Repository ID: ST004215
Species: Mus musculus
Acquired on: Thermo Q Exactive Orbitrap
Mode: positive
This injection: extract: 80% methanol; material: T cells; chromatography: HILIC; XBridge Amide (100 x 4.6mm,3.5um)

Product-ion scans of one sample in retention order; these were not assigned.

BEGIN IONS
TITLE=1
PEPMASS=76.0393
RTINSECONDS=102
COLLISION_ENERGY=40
52.1990 27
52.3972 31
57.0566 28
58.0652 100
59.3073 35
69.7570 26
76.0394 37
END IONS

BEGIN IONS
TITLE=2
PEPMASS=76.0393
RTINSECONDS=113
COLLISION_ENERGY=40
54.7095 31
56.2494 28
58.0653 100
67.9098 31
76.0394 76
END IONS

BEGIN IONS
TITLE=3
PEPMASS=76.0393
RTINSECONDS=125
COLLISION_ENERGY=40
55.1570 47
58.0653 100
70.4473 47
END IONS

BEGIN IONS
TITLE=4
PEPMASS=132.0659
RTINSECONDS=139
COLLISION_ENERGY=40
61.9453 1
69.0698 4
86.0964 100
100.8906 1
END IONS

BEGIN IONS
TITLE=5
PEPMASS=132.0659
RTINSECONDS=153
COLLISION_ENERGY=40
69.0700 5
86.0965 100
END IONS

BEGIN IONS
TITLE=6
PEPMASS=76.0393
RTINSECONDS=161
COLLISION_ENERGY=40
58.0654 100
71.6751 21
END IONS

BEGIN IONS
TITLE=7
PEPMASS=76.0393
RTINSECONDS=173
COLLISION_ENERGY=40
56.4155 28
58.0654 100
62.2729 31
70.6087 38
76.0392 94
END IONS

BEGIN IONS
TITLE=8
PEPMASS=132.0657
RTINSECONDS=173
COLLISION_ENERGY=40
69.0699 3
86.0964 100
113.8486 1
END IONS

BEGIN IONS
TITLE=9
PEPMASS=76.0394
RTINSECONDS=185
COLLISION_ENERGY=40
55.6479 30
58.0653 100
67.6201 33
74.3730 30
END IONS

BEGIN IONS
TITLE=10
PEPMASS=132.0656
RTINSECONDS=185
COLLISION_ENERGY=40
69.0699 3
80.2449 1
86.0965 100
END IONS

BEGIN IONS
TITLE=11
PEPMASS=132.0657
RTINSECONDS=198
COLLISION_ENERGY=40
69.0701 4
86.0964 100
END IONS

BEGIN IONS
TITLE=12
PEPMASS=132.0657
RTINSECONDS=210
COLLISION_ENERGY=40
69.0699 3
86.0964 100
128.1544 1
END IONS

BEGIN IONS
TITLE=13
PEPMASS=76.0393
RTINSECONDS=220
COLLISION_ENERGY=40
58.0653 100
62.2074 30
63.4907 36
65.5005 33
76.0392 41
END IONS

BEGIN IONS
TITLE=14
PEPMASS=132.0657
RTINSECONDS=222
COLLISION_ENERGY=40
69.0699 3
83.9301 1
86.0964 100
113.1088 1
115.0387 1
END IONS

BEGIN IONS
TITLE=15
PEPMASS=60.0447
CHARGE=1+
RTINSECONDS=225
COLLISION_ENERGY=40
60.0445 100
60.2333 95
END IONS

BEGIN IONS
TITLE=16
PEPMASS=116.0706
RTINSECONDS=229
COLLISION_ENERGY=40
70.0652 100
116.0706 28
END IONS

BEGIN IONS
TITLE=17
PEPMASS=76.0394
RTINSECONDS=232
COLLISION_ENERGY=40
53.6860 35
57.7112 37
58.0654 100
76.0394 60
END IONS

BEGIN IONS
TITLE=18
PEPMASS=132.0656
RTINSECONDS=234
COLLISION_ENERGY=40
69.0700 3
86.0964 100
END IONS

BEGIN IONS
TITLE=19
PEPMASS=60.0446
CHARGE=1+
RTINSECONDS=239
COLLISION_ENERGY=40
51.5068 87
51.7693 100
55.4883 96
END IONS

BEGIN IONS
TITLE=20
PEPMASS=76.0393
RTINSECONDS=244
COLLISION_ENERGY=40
50.1770 29
58.0653 100
59.0596 25
60.4588 29
76.0395 36
END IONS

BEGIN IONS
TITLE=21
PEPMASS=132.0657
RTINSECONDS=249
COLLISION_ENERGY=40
69.0699 5
86.0964 100
END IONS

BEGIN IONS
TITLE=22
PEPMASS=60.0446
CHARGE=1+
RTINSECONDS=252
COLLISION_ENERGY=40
55.6965 67
60.0446 100
END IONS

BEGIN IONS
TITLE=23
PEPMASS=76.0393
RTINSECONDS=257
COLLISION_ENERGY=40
58.0654 100
76.0393 35
END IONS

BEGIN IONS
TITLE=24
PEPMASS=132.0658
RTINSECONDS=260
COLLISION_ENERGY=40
69.0699 4
86.0964 100
END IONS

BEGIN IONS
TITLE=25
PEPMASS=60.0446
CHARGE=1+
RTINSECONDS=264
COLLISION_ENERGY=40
60.0446 100
END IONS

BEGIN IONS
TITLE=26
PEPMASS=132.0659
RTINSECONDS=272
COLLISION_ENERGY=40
69.0700 4
86.0964 100
END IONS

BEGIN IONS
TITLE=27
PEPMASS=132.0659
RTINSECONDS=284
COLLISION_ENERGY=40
69.0700 3
86.0964 100
END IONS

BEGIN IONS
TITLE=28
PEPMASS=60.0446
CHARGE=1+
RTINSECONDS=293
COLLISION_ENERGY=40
57.5659 100
END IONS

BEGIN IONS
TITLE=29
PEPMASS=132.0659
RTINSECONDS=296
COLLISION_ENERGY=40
69.0700 3
86.0964 100
END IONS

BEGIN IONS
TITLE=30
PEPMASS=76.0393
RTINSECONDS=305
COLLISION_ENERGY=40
51.0995 43
53.9295 45
55.5270 44
58.0654 100
73.6621 52
END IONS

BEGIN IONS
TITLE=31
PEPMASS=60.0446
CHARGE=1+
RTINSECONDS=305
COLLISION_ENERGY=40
59.2776 48
60.0447 100
END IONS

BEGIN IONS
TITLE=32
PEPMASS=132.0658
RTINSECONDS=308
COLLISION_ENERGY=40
69.0700 4
86.0964 100
END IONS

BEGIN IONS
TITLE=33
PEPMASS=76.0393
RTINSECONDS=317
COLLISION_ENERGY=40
51.5079 29
58.0264 32
58.0654 49
61.5162 29
69.5270 35
76.0395 100
END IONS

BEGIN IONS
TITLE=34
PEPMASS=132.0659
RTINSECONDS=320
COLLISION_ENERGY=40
69.0699 4
79.0641 1
86.0964 100
91.9237 2
END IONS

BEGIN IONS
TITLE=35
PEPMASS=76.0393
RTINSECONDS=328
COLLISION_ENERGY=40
52.5719 28
54.5997 34
54.8379 28
57.7124 31
58.0653 80
64.8369 32
67.2927 29
67.9442 31
76.0393 100
END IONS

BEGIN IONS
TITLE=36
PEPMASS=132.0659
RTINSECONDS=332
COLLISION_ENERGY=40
69.0699 3
86.0964 100
END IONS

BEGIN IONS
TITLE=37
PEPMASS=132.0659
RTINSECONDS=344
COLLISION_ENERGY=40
69.0698 3
86.0964 100
104.0701 1
END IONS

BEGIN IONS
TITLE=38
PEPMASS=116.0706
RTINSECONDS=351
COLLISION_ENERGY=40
70.0652 100
116.0706 32
END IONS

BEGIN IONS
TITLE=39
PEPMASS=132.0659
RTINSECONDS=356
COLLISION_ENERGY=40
69.0699 5
86.0964 100
129.9641 1
END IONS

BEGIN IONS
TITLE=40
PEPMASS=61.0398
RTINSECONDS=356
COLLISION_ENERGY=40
53.4854 6
61.0398 100
END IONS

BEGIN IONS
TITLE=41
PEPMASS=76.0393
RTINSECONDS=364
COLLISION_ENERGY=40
51.0995 19
58.0653 100
66.2071 23
67.2006 23
67.8984 25
68.1877 22
76.0393 73
END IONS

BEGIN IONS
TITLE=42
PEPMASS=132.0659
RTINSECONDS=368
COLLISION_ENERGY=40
69.0700 3
86.0964 100
END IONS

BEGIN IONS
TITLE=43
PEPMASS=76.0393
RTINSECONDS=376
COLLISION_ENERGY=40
58.0653 100
61.3836 34
76.0391 59
END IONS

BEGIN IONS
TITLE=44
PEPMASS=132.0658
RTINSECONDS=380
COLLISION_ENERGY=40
69.0698 3
86.0964 100
END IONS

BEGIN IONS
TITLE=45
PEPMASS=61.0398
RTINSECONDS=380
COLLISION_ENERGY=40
51.6016 11
61.0398 100
END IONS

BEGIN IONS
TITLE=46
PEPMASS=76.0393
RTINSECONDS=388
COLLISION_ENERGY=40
52.2439 19
58.0653 100
69.3200 23
71.6502 22
END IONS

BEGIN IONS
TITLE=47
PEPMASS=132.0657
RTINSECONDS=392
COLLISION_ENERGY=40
54.8922 1
69.0699 3
86.0964 100
END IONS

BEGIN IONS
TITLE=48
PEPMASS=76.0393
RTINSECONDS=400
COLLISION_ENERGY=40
55.5298 27
58.0654 100
60.2701 30
62.4047 27
76.0394 55
END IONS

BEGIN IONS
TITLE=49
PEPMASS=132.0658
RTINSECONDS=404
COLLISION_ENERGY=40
69.0700 4
86.0964 100
END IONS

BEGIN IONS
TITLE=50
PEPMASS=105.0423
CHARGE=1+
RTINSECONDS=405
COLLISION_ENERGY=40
51.2094 3
60.0446 100
61.4279 4
68.2352 4
88.0392 15
89.0422 5
END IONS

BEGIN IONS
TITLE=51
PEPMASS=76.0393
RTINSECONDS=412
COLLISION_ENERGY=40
51.7446 24
56.5019 18
58.0653 100
62.9259 21
76.0392 40
END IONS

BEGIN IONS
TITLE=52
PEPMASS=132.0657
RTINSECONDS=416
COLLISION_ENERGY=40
69.0700 3
86.0964 100
END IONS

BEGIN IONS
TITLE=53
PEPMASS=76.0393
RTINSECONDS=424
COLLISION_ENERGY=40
52.3967 19
58.0654 100
67.1966 24
67.3328 21
END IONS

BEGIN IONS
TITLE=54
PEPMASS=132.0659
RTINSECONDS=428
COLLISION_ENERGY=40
69.0700 4
86.0964 100
END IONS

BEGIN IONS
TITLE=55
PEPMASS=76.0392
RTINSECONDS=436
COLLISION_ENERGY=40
56.9374 20
57.3766 22
58.0653 100
68.3536 20
76.0389 30
END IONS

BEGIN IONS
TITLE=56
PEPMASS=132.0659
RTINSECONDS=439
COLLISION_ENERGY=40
69.0700 4
86.0964 100
END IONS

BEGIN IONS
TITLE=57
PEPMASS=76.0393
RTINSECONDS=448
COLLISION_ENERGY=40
52.4691 13
52.4903 14
55.5804 12
58.0655 100
59.7850 12
END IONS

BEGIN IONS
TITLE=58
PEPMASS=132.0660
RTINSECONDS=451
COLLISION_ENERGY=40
69.0700 4
86.0964 100
END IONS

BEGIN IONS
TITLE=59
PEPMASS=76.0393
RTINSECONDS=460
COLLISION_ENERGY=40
58.0653 100
74.1451 15
76.0393 17
END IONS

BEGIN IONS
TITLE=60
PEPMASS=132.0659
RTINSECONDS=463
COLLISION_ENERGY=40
69.0700 4
86.0964 100
END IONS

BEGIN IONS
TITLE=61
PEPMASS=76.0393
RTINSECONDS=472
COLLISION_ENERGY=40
58.0654 100
62.6642 21
66.1091 14
66.3693 16
76.0392 36
END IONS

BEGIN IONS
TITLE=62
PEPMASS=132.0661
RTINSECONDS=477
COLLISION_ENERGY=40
69.0701 5
86.0964 100
END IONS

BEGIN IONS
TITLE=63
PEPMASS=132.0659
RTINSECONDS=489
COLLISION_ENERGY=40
69.0700 3
69.8983 1
86.0964 100
END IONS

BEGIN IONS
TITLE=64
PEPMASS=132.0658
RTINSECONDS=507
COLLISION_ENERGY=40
69.0700 3
86.0964 100
END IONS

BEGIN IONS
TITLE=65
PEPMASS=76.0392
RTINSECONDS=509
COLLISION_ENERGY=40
55.4150 11
58.0655 100
60.6039 12
64.6417 13
65.3841 13
68.3843 13
68.9621 12
76.0391 21
END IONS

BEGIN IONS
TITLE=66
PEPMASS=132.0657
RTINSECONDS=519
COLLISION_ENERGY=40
69.0700 4
86.0964 100
END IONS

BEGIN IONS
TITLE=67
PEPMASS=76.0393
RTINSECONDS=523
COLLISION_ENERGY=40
58.0655 100
67.6437 13
73.5318 13
76.0393 20
END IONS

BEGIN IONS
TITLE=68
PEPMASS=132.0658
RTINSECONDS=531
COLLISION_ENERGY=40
69.0699 4
86.0964 100
END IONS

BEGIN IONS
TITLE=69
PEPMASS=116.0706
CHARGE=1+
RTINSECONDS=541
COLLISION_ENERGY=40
70.0652 100
116.0707 27
END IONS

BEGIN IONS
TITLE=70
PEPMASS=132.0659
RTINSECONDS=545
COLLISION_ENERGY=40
69.0699 4
86.0964 100
END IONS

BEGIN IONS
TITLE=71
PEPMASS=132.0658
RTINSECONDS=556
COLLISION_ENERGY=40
69.0699 4
86.0964 100
96.8831 1
END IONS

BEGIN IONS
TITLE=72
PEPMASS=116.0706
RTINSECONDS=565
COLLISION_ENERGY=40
70.0652 100
116.0706 26
END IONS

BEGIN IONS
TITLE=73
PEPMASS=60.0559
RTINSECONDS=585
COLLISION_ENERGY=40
55.1045 1
60.0559 100
END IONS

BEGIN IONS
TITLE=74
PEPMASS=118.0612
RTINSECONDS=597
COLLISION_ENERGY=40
55.0546 10
72.0808 100
END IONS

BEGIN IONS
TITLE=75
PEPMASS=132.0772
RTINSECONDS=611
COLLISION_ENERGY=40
69.0698 3
86.0964 100
END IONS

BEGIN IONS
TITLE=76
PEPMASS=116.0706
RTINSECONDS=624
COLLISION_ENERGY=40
70.0652 100
116.0707 28
END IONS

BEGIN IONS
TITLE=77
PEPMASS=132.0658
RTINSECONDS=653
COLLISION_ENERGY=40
69.0700 4
86.0964 100
END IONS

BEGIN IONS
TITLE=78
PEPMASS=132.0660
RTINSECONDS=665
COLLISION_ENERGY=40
69.0700 4
86.0964 100
END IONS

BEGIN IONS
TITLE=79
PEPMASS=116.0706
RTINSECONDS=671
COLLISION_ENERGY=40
70.0652 100
116.0706 28
END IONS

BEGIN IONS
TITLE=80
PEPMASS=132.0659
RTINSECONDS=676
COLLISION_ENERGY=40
69.0700 3
86.0964 100
END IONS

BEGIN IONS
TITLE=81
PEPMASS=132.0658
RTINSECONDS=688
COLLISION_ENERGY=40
69.0700 3
86.0964 100
END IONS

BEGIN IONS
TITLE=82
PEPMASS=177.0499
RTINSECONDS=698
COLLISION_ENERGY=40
61.9970 42
94.9295 54
136.0063 100
136.0618 96
END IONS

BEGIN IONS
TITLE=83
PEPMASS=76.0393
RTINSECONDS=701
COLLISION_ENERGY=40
56.6419 27
58.0654 100
76.0394 60
END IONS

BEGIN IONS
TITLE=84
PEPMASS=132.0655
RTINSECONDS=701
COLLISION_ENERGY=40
69.0701 4
86.0965 100
END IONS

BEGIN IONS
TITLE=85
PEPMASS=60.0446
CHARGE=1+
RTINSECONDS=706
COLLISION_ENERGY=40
60.0445 100
END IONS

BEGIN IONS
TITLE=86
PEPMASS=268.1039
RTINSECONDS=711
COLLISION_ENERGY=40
62.9819 6
104.9923 100
136.0617 2
END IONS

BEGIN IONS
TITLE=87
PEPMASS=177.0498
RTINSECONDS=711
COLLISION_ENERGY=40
72.0620 40
109.9088 41
135.0032 100
136.0063 48
136.0620 71
140.9447 41
160.0759 51
END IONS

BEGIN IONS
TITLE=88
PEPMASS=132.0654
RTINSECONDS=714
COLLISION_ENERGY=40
69.0699 4
86.0964 100
END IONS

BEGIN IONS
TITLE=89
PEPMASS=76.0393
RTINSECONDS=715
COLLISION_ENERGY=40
50.2372 51
57.3747 51
58.0653 100
61.6843 61
END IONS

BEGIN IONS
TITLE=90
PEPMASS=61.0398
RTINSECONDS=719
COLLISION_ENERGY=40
54.6152 11
61.0399 100
END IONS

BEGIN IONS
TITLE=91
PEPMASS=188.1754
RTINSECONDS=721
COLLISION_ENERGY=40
59.0308 4
59.9453 7
65.9766 5
69.0474 5
72.0743 5
75.1040 5
104.9923 99
105.9957 100
106.9966 12
128.9534 6
END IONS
